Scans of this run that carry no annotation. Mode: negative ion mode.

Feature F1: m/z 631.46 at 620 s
241.22:6743 255.23:5933 256.23:1511
269.25:4224 631.43:2480 631.47:10000

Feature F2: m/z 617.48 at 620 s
363.19:9385 364.18:1945 365.18:1171
531.37:7778 532.38:2440 533.37:972
601.45:10000 602.45:4761 603.45:2460
617.45:1865 617.48:4346

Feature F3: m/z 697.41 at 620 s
126.90:5312 236.06:2947 312.29:9614
476.28:1787 621.39:2803 697.40:10000

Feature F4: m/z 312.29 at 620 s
292.88:10000

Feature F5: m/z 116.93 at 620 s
100.93:4717 116.93:10000

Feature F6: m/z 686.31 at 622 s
126.90:1093 134.90:3040 305.00:675
312.29:2332 496.28:1077 641.41:643
641.58:10000 641.63:611 642.57:4197
643.58:627

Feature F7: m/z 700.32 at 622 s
285.00:295 312.29:5469 313.29:1064
436.26:301 456.27:440 476.28:837
496.28:539 497.29:333 516.29:567
540.27:440 641.57:10000 642.58:2844
643.59:235 698.41:238

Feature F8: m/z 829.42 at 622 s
126.90:10000 255.23:4036 256.24:1854
282.25:1818 294.18:1490 357.19:1345
701.50:5635 702.51:1672 755.56:2146
756.57:2036 785.67:5234 829.42:9639

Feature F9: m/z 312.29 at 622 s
265.25:10000

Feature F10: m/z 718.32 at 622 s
126.91:2488 312.29:10000 313.30:4038
555.65:2722 680.62:2441

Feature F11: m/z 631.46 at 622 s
126.91:1750 241.22:1572 255.24:4658
256.24:1395 269.25:2018 631.46:10000

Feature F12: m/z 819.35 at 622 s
126.91:10000 134.89:1119 255.23:1807
691.43:4707 692.45:2417 693.43:1781
819.35:9238

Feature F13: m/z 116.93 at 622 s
100.93:6221 116.93:10000

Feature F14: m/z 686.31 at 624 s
130.95:486 134.89:600 285.00:476
312.29:3303 313.29:807 476.28:745
496.28:559 516.28:393 540.27:559
641.02:383 641.57:10000 642.58:2008

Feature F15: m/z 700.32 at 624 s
305.00:256 312.29:6470 313.29:844
456.27:469 476.28:579 496.28:697
516.29:731 540.27:219 641.57:10000
642.58:2996 643.58:285

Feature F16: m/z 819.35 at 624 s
126.90:4277 691.44:7563 692.44:2434
693.44:3914 819.35:10000

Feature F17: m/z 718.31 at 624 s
126.91:806 255.23:928 312.29:10000
313.29:1926

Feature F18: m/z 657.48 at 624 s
219.18:431 255.23:3474 256.24:874
281.25:2448 297.27:711 645.48:478
655.39:490 655.42:1294 657.41:478
657.43:559 657.48:10000

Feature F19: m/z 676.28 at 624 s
126.91:10000 129.09:2467

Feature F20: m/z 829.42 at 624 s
116.93:6714 126.90:10000 255.23:3496
281.25:4407 282.25:4336 493.90:2588
701.49:6016 701.50:5522 702.51:7202
785.68:7271 829.42:9160

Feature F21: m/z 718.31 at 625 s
126.90:647 312.29:10000 313.30:2445

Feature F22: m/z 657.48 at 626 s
126.90:978 255.24:3748 256.24:1046
267.23:677 281.25:3291 282.25:562
283.26:368 361.21:629 404.27:368
437.25:533 438.26:474 596.41:426
655.42:1616 657.43:1084 657.48:10000

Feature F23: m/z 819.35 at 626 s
126.91:10000 255.24:1672 691.43:3174
692.44:2593 819.35:6211

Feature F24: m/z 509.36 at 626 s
363.19:10000 509.27:7090

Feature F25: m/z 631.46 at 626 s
227.20:1954 255.23:7949 631.46:10000

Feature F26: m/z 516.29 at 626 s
126.91:10000 247.06:8334 473.38:8516

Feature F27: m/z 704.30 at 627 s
126.91:228 226.83:308 228.83:1071
313.28:406 313.30:357 577.39:265
641.57:1987 642.49:265 642.58:10000
643.58:3735 644.58:1194

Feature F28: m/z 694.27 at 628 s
126.91:10000

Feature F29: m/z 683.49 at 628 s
126.91:2542 130.94:3535 281.25:4199
312.29:2874 365.28:2209 400.25:2321
533.36:3206 563.29:2045 683.49:10000

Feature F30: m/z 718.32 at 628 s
102.96:241 121.92:209 126.91:325
312.29:10000 313.29:1797 504.60:223
534.27:223 578.27:330

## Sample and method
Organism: Asparagopsis taxiformis
Instrument: Bruker timsTOF
This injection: material: gametophyte thalli; sampling year: 2022; time: Fall; site: Shikmona; sample source: sample; temp: 26
Title: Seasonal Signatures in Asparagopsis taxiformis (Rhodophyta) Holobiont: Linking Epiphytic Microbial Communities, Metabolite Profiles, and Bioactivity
